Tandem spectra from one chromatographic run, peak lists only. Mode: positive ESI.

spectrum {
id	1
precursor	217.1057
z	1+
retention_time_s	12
m/z	Intensity
80.948	0.35
111.044	0.05
128.951	0.08
146.961	0.08
155.070	0.18
159.969	0.07
173.081	0.19
176.972	0.11
194.943	0.95
217.105	1.00
}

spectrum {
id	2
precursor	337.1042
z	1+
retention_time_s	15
m/z	Intensity
61.091	0.03
64.978	0.15
80.948	0.04
90.977	0.13
121.912	0.03
148.928	0.03
151.877	0.03
158.963	0.04
258.227	0.03
337.104	1.00
}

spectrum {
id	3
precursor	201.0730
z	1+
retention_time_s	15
m/z	Intensity
80.948	0.20
90.977	0.25
102.091	0.04
113.060	0.04
114.055	0.05
128.950	0.05
155.974	0.06
166.086	0.04
182.118	0.06
201.073	1.00
}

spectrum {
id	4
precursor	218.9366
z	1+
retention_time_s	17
m/z	Intensity
62.982	0.06
82.945	0.32
90.977	0.10
168.102	0.09
182.118	0.34
183.121	0.06
200.128	0.09
200.926	1.00
201.926	0.05
218.937	0.14
}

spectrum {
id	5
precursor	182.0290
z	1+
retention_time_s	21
m/z	Intensity
72.937	0.05
113.964	0.52
116.966	0.12
130.982	0.16
131.974	0.25
141.959	0.09
144.997	0.13
156.997	0.08
159.013	1.00
159.969	0.13
}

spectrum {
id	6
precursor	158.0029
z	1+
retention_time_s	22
m/z	Intensity
55.935	0.09
84.960	0.18
97.008	0.38
106.992	0.33
111.968	0.08
125.002	1.00
128.951	0.12
130.982	0.06
135.945	0.06
146.961	0.09
}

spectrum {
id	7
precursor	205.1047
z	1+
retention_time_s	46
m/z	Intensity
55.935	0.03
105.935	0.03
128.951	0.09
146.961	0.05
163.940	0.16
176.107	0.65
177.111	0.17
178.085	0.03
181.951	0.08
205.106	1.00
}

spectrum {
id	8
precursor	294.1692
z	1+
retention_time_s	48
m/z	Intensity
90.977	0.04
202.122	0.05
206.117	0.04
248.128	0.31
262.107	0.81
294.169	1.00
}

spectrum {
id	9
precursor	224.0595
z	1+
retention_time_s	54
m/z	Intensity
108.068	0.09
155.975	0.06
177.956	0.05
185.082	0.32
186.090	1.00
187.094	0.23
200.972	0.05
224.059	0.60
}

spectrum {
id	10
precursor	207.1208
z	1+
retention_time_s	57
m/z	Intensity
84.960	1.00
102.970	0.21
125.986	0.18
143.997	0.53
176.107	0.19
177.110	0.16
178.086	0.71
178.113	0.86
184.969	0.47
207.121	0.48
}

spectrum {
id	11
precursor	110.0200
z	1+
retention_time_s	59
m/z	Intensity
56.965	0.09
79.018	0.14
87.004	1.00
88.023	0.13
96.009	0.14
}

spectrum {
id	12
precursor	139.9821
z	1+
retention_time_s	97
m/z	Intensity
56.965	0.09
74.097	0.04
80.945	0.12
98.956	0.04
116.966	1.00
117.966	0.04
139.982	0.52
}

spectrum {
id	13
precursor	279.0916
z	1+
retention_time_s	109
m/z	Intensity
80.948	0.42
84.960	0.07
110.060	0.08
149.023	1.00
200.918	0.16
218.930	0.07
219.057	0.16
228.913	0.08
256.907	0.08
279.092	0.91
}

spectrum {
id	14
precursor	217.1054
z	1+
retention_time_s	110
m/z	Intensity
80.948	0.13
176.104	0.05
176.971	0.06
193.947	0.05
194.943	1.00
212.954	0.05
217.105	0.91
}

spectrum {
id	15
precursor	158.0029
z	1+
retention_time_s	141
m/z	Intensity
55.935	0.29
78.997	0.06
97.008	0.35
106.992	0.33
125.003	1.00
125.961	0.08
128.951	0.27
135.945	0.14
146.961	0.22
153.956	0.11
}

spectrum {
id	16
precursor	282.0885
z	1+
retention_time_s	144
m/z	Intensity
92.049	0.16
108.044	0.29
124.087	0.64
125.091	0.14
158.007	0.45
205.047	0.12
206.039	1.00
207.043	0.13
213.113	0.07
282.090	0.24
}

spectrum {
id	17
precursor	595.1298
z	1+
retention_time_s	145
m/z	Intensity
237.112	0.11
317.047	1.00
318.050	0.09
485.300	0.15
}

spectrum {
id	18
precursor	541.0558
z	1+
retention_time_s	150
m/z	Intensity
92.049	0.10
108.044	0.17
156.011	1.00
271.031	0.60
}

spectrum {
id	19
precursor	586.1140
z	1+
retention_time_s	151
m/z	Intensity
92.049	0.04
108.044	0.10
156.011	0.84
271.031	1.00
272.034	0.04
314.995	0.16
315.998	0.04
}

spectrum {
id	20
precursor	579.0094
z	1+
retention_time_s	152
m/z	Intensity
126.887	0.06
172.172	0.06
271.034	0.07
272.000	0.08
301.071	0.46
308.986	0.30
345.000	1.00
363.009	0.29
485.306	0.08
}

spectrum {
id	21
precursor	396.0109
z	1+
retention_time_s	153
m/z	Intensity
127.073	0.08
326.990	0.11
345.000	1.00
346.004	0.04
363.011	0.26
}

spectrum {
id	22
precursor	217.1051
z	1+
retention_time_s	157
m/z	Intensity
80.948	0.26
153.091	0.06
155.071	0.12
173.081	0.06
176.105	0.05
176.972	0.06
189.996	0.06
194.943	0.32
194.982	0.05
217.105	1.00
}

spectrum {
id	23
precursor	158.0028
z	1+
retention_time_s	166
m/z	Intensity
55.935	0.21
78.997	0.06
97.008	0.40
106.992	0.35
125.002	1.00
125.961	0.06
128.951	0.25
135.945	0.13
146.961	0.20
153.956	0.10
}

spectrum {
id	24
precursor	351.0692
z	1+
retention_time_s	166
m/z	Intensity
90.977	0.07
173.095	0.45
205.085	0.36
351.069	1.00
}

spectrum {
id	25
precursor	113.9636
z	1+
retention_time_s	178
m/z	Intensity
71.029	1.00
72.937	0.60
80.034	0.31
90.948	0.26
91.001	0.05
91.057	0.04
96.081	0.17
108.958	0.08
113.964	0.08
}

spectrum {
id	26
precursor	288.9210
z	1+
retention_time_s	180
m/z	Intensity
90.977	1.00
108.045	0.05
109.048	0.05
157.015	0.06
158.007	0.14
220.935	0.24
}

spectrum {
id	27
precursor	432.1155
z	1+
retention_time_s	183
m/z	Intensity
67.085	0.03
133.085	0.04
254.141	0.38
286.130	0.14
333.202	0.05
356.941	0.04
432.116	1.00
}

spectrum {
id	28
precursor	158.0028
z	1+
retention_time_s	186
m/z	Intensity
55.935	0.21
78.997	0.05
97.008	0.35
106.992	0.34
125.002	1.00
125.961	0.08
128.951	0.23
135.945	0.10
146.961	0.18
153.956	0.08
}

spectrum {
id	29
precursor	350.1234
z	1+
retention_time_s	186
m/z	Intensity
90.976	0.12
176.107	0.16
194.080	0.03
204.101	0.09
222.114	0.13
222.131	0.02
241.922	0.02
250.106	0.09
318.098	0.02
350.123	1.00
}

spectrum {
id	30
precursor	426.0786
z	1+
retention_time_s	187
m/z	Intensity
62.982	0.51
234.115	0.37
266.104	0.14
274.081	0.45
296.088	0.07
307.763	0.09
334.372	0.08
336.079	0.10
426.078	1.00
}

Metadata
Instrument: Q Exactive
Preparation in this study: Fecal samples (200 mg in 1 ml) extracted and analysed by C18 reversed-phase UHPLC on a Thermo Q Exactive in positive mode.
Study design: Human stool samples were stored either dry or in buffer to optimise fecal metabolomics sample handling. Paired samples from the same specimens were compared between the two storage conditions, alongside blanks, washes and standard mixes.
Run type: standard
Method: C18 RP UHPLC positive, Q Exactive
Material: standard mix
Data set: Neurogerm Core buffer-stored samples.
Keywords: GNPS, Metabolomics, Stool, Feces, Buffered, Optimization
